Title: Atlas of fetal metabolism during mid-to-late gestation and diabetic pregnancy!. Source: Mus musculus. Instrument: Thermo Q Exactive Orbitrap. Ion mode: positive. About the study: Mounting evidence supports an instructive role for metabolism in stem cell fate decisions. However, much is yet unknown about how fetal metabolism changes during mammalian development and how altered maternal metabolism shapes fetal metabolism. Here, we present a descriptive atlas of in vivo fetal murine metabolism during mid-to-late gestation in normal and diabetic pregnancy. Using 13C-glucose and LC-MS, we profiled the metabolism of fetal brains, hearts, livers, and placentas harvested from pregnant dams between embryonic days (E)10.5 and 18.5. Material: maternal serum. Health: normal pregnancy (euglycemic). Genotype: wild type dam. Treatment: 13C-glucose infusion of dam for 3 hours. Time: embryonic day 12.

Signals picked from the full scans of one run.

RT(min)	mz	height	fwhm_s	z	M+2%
5.66	212.0862	1.4e5	43	-	-
5.66	164.0736	7.9e4	21	-	-
5.66	212.0149	7.0e4	15	-	-
5.66	130.0695	6.5e4	21	-	-
5.66	301.0104	6.2e4	43	-	-
5.66	838.2008	6.1e4	40	-	-
5.66	187.1073	4.9e4	25	-	-
5.66	130.1253	4.4e4	21	-	-
5.66	212.1081	4.1e4	31	-	-
5.66	368.2166	4.1e4	21	-	-
5.66	167.0910	3.5e4	16	-	-
5.66	893.4320	3.2e4	15	-	-
5.66	482.1532	3.1e4	25	-	-
5.66	116.1434	2.9e4	19	-	-
5.66	119.0921	2.8e4	21	-	-
5.66	500.2952	2.5e4	21	-	-
5.66	168.0652	2.5e4	46	-	-
5.66	893.0017	2.5e4	31	-	-
5.66	131.0832	2.4e4	15	-	-
5.66	235.0919	2.2e4	19	-	-
5.66	100.0395	2.1e4	22	-	-
5.71	240.1083	1.5e5	22	-	-
5.71	733.2533	1.1e5	25	1	-
5.71	166.0720	6.8e4	22	-	-
5.71	245.0154	6.3e4	31	-	-
5.71	155.0100	5.5e4	25	-	-
5.71	170.0675	3.9e4	28	-	-
5.71	352.1698	3.0e4	12	-	-
5.71	172.0365	2.9e4	25	-	-
5.71	192.1226	2.2e4	22	-	-
5.71	538.0939	2.1e4	28	-	-
5.76	267.0578	1.2e5	19	-	-
5.76	117.0675	6.7e4	9	-	-
5.76	923.7957	3.8e4	25	-	-
5.76	893.2893	3.5e4	19	-	-
5.76	170.0842	2.9e4	19	-	-
5.76	404.9835	2.7e4	16	-	-
5.76	170.1498	2.6e4	22	-	-
5.76	257.0735	2.3e4	16	-	-
5.81	116.1029	2.6e5	16	-	-
5.81	337.1593	1.3e5	35	1	91
5.81	116.0533	8.9e4	19	-	-
5.81	230.1324	6.3e4	28	-	-
5.81	923.4622	5.0e4	32	-	-
5.81	171.0893	4.9e4	25	-	-
5.81	923.3520	4.9e4	19	3	-
5.81	923.2384	4.1e4	13	3	-
5.81	403.1812	3.2e4	19	-	-
5.81	227.0785	3.0e4	22	-	-
5.81	381.1787	3.0e4	16	-	-
5.81	227.1223	2.7e4	25	-	-
5.81	435.1993	2.4e4	16	-	-
5.81	456.1023	1.8e4	16	-	-
5.81	244.0784	1.8e4	25	-	-
5.81	478.1447	1.6e4	13	-	-
5.81	892.8578	1.5e4	19	-	-
5.87	116.0662	2.7e5	29	-	-
5.87	160.0965	2.4e5	47	-	-
5.87	250.1389	1.0e5	19	-	-
5.87	116.0774	8.3e4	22	-	-
5.87	116.0870	7.4e4	22	-	-
5.87	173.0917	7.3e4	35	-	-
5.87	245.1487	3.4e4	35	-	-
5.87	113.0348	2.2e4	19	-	-
5.87	118.0949	2.0e4	22	-	-
5.92	731.2377	7.7e4	25	1	-
5.92	211.1048	6.7e4	22	-	-
5.92	219.1333	6.4e4	29	-	-
5.92	133.0192	5.2e4	29	-	-
5.92	246.0940	5.1e4	29	-	-
5.92	227.1382	4.6e4	25	-	-
5.92	113.1076	4.4e4	16	-	-
5.92	90.0917	3.9e4	75	-	-
5.92	187.1436	3.9e4	19	-	-
5.92	831.1164	3.8e4	25	-	-
5.92	345.1742	3.7e4	22	-	-
5.92	262.1384	3.6e4	13	-	-
5.92	831.4157	3.6e4	31	-	-
5.92	359.1412	3.4e4	22	-	-
5.92	212.1167	3.3e4	34	-	-
5.92	748.2270	3.1e4	29	1	-
5.92	123.0551	1.6e4	22	-	-
5.97	116.0738	2.8e5	25	1	74
5.97	968.2487	7.3e4	35	1	-
5.97	354.2009	6.8e4	25	-	-
5.97	133.0549	4.0e4	13	-	-
5.97	399.1612	3.1e4	13	-	-
5.97	309.1467	3.0e4	19	-	-
5.97	115.0177	1.7e4	16	-	-
5.97	152.0702	1.6e4	16	-	-
6.02	229.1540	2.3e5	29	1	-
6.02	152.0563	1.6e5	29	-	-
6.02	116.0620	1.4e5	19	-	-
6.02	116.0359	1.3e5	22	-	-
6.02	968.8066	1.0e5	35	-	-
6.02	971.8129	8.0e4	35	-	-
6.02	286.1752	6.6e4	29	-	-
6.02	969.1384	6.3e4	32	-	-
6.02	248.1124	4.9e4	29	-	-
6.02	133.0790	4.7e4	32	-	-
6.02	969.5875	4.0e4	19	-	-
6.02	178.0165	2.7e4	38	-	-
6.02	174.1485	2.2e4	22	-	-
6.02	115.0369	2.0e4	19	-	-
6.08	136.0754	2.2e5	25	-	-
6.08	266.1226	2.2e5	29	1	15
6.08	90.0553	2.0e5	29	-	-
6.08	120.1018	1.3e5	22	-	-
6.08	306.0798	1.2e5	29	-	-
6.08	968.6949	1.1e5	29	-	-
6.08	970.0320	7.3e4	38	-	-
6.08	204.0627	6.0e4	26	-	-
6.08	288.1046	5.7e4	25	-	-
6.08	116.0814	5.2e4	19	-	-
6.08	272.1428	5.0e4	29	-	-
6.08	116.0602	4.5e4	32	-	-
6.08	123.0439	3.8e4	22	-	-
6.08	180.0685	3.1e4	23	-	-
6.08	265.1135	3.0e4	16	-	-
6.08	872.2278	2.9e4	16	-	-
6.08	119.0490	2.9e4	19	-	-
6.08	190.1433	2.5e4	22	-	-
6.08	290.1589	2.5e4	22	-	-
6.08	107.8424	2.3e4	13	-	-
6.08	217.1178	2.2e4	19	-	-
6.08	107.8299	1.9e4	19	-	-
6.13	143.0812	2.4e5	29	-	-
6.13	165.0543	2.3e5	25	1	-
6.13	971.0324	1.3e5	38	1	34
6.13	279.1001	1.0e5	23	-	-
6.13	116.0885	1.0e5	22	-	-
6.13	871.7268	6.6e4	41	-	-
6.13	972.1461	5.9e4	26	-	-
6.13	314.1337	5.6e4	22	-	-
6.13	971.5896	5.4e4	22	3	-
6.13	134.0576	5.0e4	25	-	-
6.13	972.4807	5.0e4	23	-	-
6.13	873.8280	4.9e4	38	2	-
6.13	147.0438	4.5e4	25	-	-
6.13	226.0444	4.4e4	22	-	-
6.13	171.0162	4.2e4	25	-	-
6.13	871.9266	3.7e4	54	-	-
6.13	366.1294	2.9e4	19	-	-
6.13	136.0707	2.2e4	19	-	-
6.18	970.6986	2.9e5	35	1	16
6.18	970.2539	2.6e5	38	3	-
6.18	162.0554	2.1e5	16	-	-
6.18	970.1425	1.7e5	41	3	-
6.18	160.1254	1.7e5	13	-	-
6.18	968.4733	1.3e5	35	-	-
6.18	254.1227	1.2e5	26	-	-
6.18	160.0774	1.2e5	22	-	-
6.18	876.7352	9.5e4	19	-	-
6.18	236.1233	8.8e4	35	-	-
6.18	968.9178	8.4e4	32	-	-
6.18	988.5908	7.7e4	19	-	-
6.18	133.0436	7.0e4	25	-	-
6.18	160.1232	6.8e4	26	-	-
6.18	873.5279	5.4e4	22	2	-
6.18	393.1676	5.3e4	25	-	-
6.18	445.1636	4.9e4	41	-	-
6.18	988.3685	4.2e4	32	3	-
6.18	231.0622	4.0e4	19	-	-
6.18	261.1202	3.9e4	54	-	-
6.18	873.2288	3.6e4	41	2	-
6.18	182.0535	3.1e4	19	-	-
6.18	973.9230	3.0e4	22	-	-
6.18	795.7575	2.6e4	19	-	-
6.18	797.2466	2.4e4	19	-	-
6.18	182.1464	2.3e4	16	-	-
6.18	303.1654	2.0e4	16	-	-
6.24	160.1538	2.6e5	22	-	-
6.24	160.1399	1.7e5	22	-	-
6.24	968.5837	1.7e5	32	-	-
6.24	162.1023	1.2e5	19	-	-
6.24	971.2557	9.9e4	23	1	-
6.24	876.4345	9.4e4	29	-	-
6.24	968.3604	9.3e4	41	-	-
6.24	876.5349	8.8e4	29	2	-
6.24	873.4286	7.4e4	35	2	-
6.24	969.0294	6.9e4	29	-	-
6.24	162.1231	6.4e4	22	-	-
6.24	175.0574	6.4e4	32	-	-
6.24	973.4811	5.8e4	25	-	-
6.24	988.4802	4.4e4	35	-	-
6.24	969.7006	4.1e4	22	-	-
6.24	348.1754	3.9e4	22	-	-
6.24	157.0968	3.9e4	97	-	-
6.24	160.1211	3.8e4	16	-	-
6.24	122.0951	3.7e4	19	-	-
6.24	874.9326	3.4e4	35	-	-
6.24	232.1175	3.1e4	22	-	-
6.24	365.1728	2.3e4	16	-	-
6.24	209.0682	2.2e4	48	-	-
6.24	192.1672	2.0e4	69	-	-
6.24	150.1122	1.7e4	51	-	-
6.24	203.1832	1.6e4	35	-	-
6.29	163.1093	1.9e5	22	-	-
6.29	332.1441	1.6e5	22	-	-
6.29	188.0348	1.3e5	19	-	-
6.29	874.2307	1.1e5	16	2	-
6.29	161.1300	9.3e4	22	-	-
6.29	875.5325	7.9e4	22	2	-
6.29	333.1476	6.1e4	19	-	-
6.29	875.3314	4.9e4	35	2	-
6.29	350.1531	3.2e4	25	-	-
6.29	377.1398	2.8e4	16	-	-
6.29	872.1279	2.3e4	44	-	-
6.29	200.0581	1.9e4	13	-	-
6.34	160.1561	2.6e5	16	-	-
6.34	160.1126	2.1e5	19	-	-
6.34	250.0502	1.9e5	54	-	-
6.34	344.1330	1.4e5	22	1	20
6.34	162.0866	1.2e5	19	-	-
6.34	875.2330	1.1e5	22	2	-
6.34	213.0630	7.4e4	19	-	-
6.34	386.1944	7.0e4	16	-	-
6.34	193.0944	7.0e4	88	-	-
6.34	175.1325	6.5e4	22	-	-
6.34	873.6295	5.9e4	38	2	-
6.34	366.1148	5.6e4	19	-	-
6.34	123.0403	5.1e4	63	-	-
6.34	876.9370	4.9e4	29	-	-
6.34	175.0816	4.8e4	19	-	-
6.34	175.1686	4.5e4	22	-	-
6.34	973.7034	3.9e4	22	-	-
6.34	112.0758	3.9e4	26	-	-
6.34	122.0966	3.6e4	22	-	-
6.34	175.1148	3.1e4	19	-	-
6.34	206.0443	2.9e4	39	-	-
6.34	334.1506	2.7e4	19	-	-
6.34	97.9916	2.4e4	57	-	-
6.34	219.0711	2.4e4	16	-	-
6.34	149.0263	2.3e4	13	-	-
6.34	178.1070	2.3e4	19	-	-
6.34	974.2583	2.1e4	39	-	-
6.40	144.1016	2.0e5	26	-	-
6.40	875.4330	8.4e4	29	2	-
6.40	247.1282	7.2e4	22	-	-
6.40	162.0966	6.4e4	13	-	-
6.40	973.1487	4.8e4	19	1	-
6.40	176.1047	4.7e4	22	-	-
6.40	160.1179	3.7e4	25	-	-
6.40	385.1277	3.3e4	16	-	-
6.40	116.1435	2.9e4	22	-	-
6.40	230.1016	2.3e4	39	-	-
6.40	169.1331	1.5e4	16	-	-
6.45	876.2343	8.0e4	35	-	-
6.45	217.0677	6.5e4	19	-	-
6.45	162.1259	6.2e4	29	-	-
6.45	139.0176	6.0e4	104	-	-
6.45	175.0468	5.8e4	19	-	-
6.45	276.1435	5.0e4	16	-	-
6.45	175.0839	4.5e4	13	-	-
6.45	104.0424	4.2e4	22	-	-
6.45	147.0221	4.1e4	22	-	-
6.45	973.5925	4.0e4	50	-	-
6.45	871.8277	3.5e4	51	-	-
6.45	260.0734	3.4e4	16	-	-
6.45	104.0593	3.2e4	25	-	-
6.45	174.0328	3.0e4	26	-	-
6.45	298.0946	2.9e4	16	-	-
6.50	221.0179	5.9e4	16	-	-
6.50	164.0665	5.6e4	54	-	-
6.50	296.1330	4.9e4	47	-	-
6.50	297.0051	4.5e4	16	-	-
6.50	181.0079	2.8e4	16	-	-
6.50	150.0758	2.7e4	29	-	-
6.50	192.1227	2.4e4	13	-	-
6.50	276.1547	2.3e4	13	-	-
6.50	292.0090	2.1e4	13	-	-
6.50	215.1385	2.0e4	13	-	-
6.50	166.0971	1.6e4	19	-	-
6.55	149.1282	1.1e5	22	-	-
6.55	158.1174	8.7e4	31	-	-
6.55	342.2014	7.0e4	16	-	-
6.55	216.0625	4.9e4	22	-	-
6.55	302.0989	4.2e4	16	-	-
6.55	247.0573	2.5e4	16	-	-
6.55	198.1486	1.6e4	13	-	-
6.55	151.1114	1.6e4	16	-	-
6.61	315.1574	2.7e5	32	-	-
6.61	201.1230	1.2e5	38	-	-
6.61	185.0554	8.3e4	22	-	-
6.61	262.1280	4.4e4	29	-	-
6.61	190.1183	2.3e4	22	-	-
6.61	189.1132	1.4e4	16	-	-
6.66	205.0679	1.7e5	25	-	-
6.66	328.1050	9.9e4	22	1	-
6.66	361.1705	4.2e4	16	-	-
6.66	212.0776	3.3e4	22	-	-
6.66	346.0515	2.7e4	13	-	-
6.66	334.1257	2.4e4	13	-	-
6.72	199.0362	2.8e5	28	-	-
6.72	212.0150	1.6e5	37	-	-
6.72	168.0765	1.5e5	22	-	-
6.72	413.0961	1.1e5	22	-	-
6.72	493.2045	7.6e4	34	-	-
6.72	248.1121	6.6e4	25	-	-
6.72	383.2024	4.6e4	22	-	-
6.72	220.0811	4.1e4	32	-	-
6.72	334.1386	3.1e4	19	-	-
6.72	435.0778	3.0e4	13	-	-
6.72	209.0919	3.0e4	19	-	-
6.72	238.0917	2.9e4	29	-	-
6.77	256.1647	1.5e5	53	-	-
6.77	270.1272	1.4e5	21	-	-
6.77	176.1277	1.3e5	25	-	-
6.77	256.1020	9.5e4	18	-	-
6.77	198.0858	9.3e4	15	-	-
6.77	252.1526	8.4e4	21	-	-
6.77	102.1280	6.9e4	21	-	-
6.77	669.1780	6.5e4	31	1	-
6.77	313.9823	6.0e4	15	-	-
6.77	204.0975	5.6e4	25	-	-
6.77	757.0145	5.5e4	12	-	-
6.77	356.0802	5.3e4	15	-	-
6.77	195.0874	5.1e4	50	-	-
6.77	124.8973	3.4e4	12	-	-
6.81	192.0651	2.8e5	15	-	-
6.81	212.1759	2.3e5	24	-	-
6.81	200.1123	2.1e5	18	-	-
6.81	386.0906	1.7e5	15	-	-
6.81	85.0286	1.1e5	9	-	-
6.81	76.0398	1.0e5	37	-	-
6.81	181.0703	9.3e4	12	-	-
6.81	198.0252	9.2e4	15	-	-
6.81	252.2129	8.4e4	15	-	-
6.81	212.1363	7.2e4	27	-	-
6.81	267.1173	6.5e4	18	-	-
6.81	70.5287	6.0e4	18	-	-
6.81	228.1225	5.8e4	56	-	-
6.81	197.0068	4.9e4	12	-	-
6.81	147.0397	4.9e4	12	-	-
6.81	718.0202	4.3e4	15	-	-
6.81	186.0757	4.2e4	18	-	-
6.81	383.2164	4.1e4	128	-	-
6.81	191.1103	3.7e4	28	-	-
6.81	252.1436	3.1e4	69	-	-
6.86	338.0488	2.8e5	12	-	-
6.86	707.0735	2.5e5	15	-	-
6.86	340.0463	2.0e5	18	-	-
6.86	176.0774	1.9e5	15	-	-
6.86	212.0113	1.9e5	21	-	-
6.86	216.0861	1.8e5	21	-	-
6.86	127.0389	1.6e5	18	-	-
6.86	721.0526	1.6e5	15	-	-
6.86	144.0652	1.6e5	27	-	-
6.86	246.0966	1.6e5	21	1	-
6.86	213.0940	1.5e5	40	-	-
6.86	212.1250	1.5e5	21	-	-
6.86	166.0698	1.4e5	15	-	-
6.86	116.0455	1.4e5	15	-	-
6.86	204.0861	1.4e5	18	-	-
6.86	446.0523	1.3e5	12	-	-
6.86	281.9895	1.3e5	15	-	-
6.86	282.1724	1.3e5	15	-	-
6.86	444.0553	1.2e5	12	-	-
6.86	499.0554	1.2e5	12	-	-
6.86	336.0522	1.2e5	15	-	-
6.86	301.0737	1.1e5	18	-	-
6.86	79.2288	1.1e5	12	-	-
6.86	310.1120	1.1e5	15	-	-
6.86	177.0431	1.1e5	12	-	-
6.86	164.0290	1.0e5	12	-	-
6.86	342.0434	9.4e4	12	-	-
6.86	185.1030	9.3e4	18	-	-
6.86	203.0714	9.1e4	33	-	-
6.86	497.0577	8.9e4	12	-	-
6.86	552.0572	8.3e4	9	-	-
6.86	79.4508	8.1e4	15	-	-
6.86	309.1161	8.0e4	21	-	-
6.86	165.0755	8.0e4	15	-	-
6.86	228.1081	7.8e4	15	-	-
6.86	285.0463	7.5e4	15	-	-
6.86	179.0402	7.2e4	15	-	-
6.86	217.0893	7.0e4	18	-	-
6.86	448.0495	6.6e4	12	-	-
6.86	122.0269	6.5e4	37	-	-
6.86	219.0965	6.4e4	24	-	-
6.86	215.0656	6.1e4	18	-	-
6.86	188.0914	5.8e4	24	-	-
6.86	241.1025	5.3e4	21	-	-
6.86	218.1018	4.9e4	24	-	-
6.86	257.1488	4.9e4	40	-	-
6.86	210.0606	4.4e4	15	-	-
6.86	339.0762	3.6e4	15	-	-
6.86	168.0651	3.2e4	22	-	-
6.92	120.0784	2.9e5	12	-	-
6.92	212.1117	2.6e5	24	-	-
6.92	277.0990	2.2e5	24	-	-
6.92	226.1020	2.1e5	18	-	-
6.92	212.0839	2.1e5	37	-	-
6.92	308.1132	1.5e5	27	-	-
6.92	198.1286	1.5e5	24	-	-
6.92	303.1378	1.3e5	15	-	-
6.92	120.0834	1.3e5	18	-	-
6.92	120.0589	1.1e5	15	-	-
6.92	169.0798	1.1e5	18	-	-
6.92	124.0869	1.0e5	204	-	-
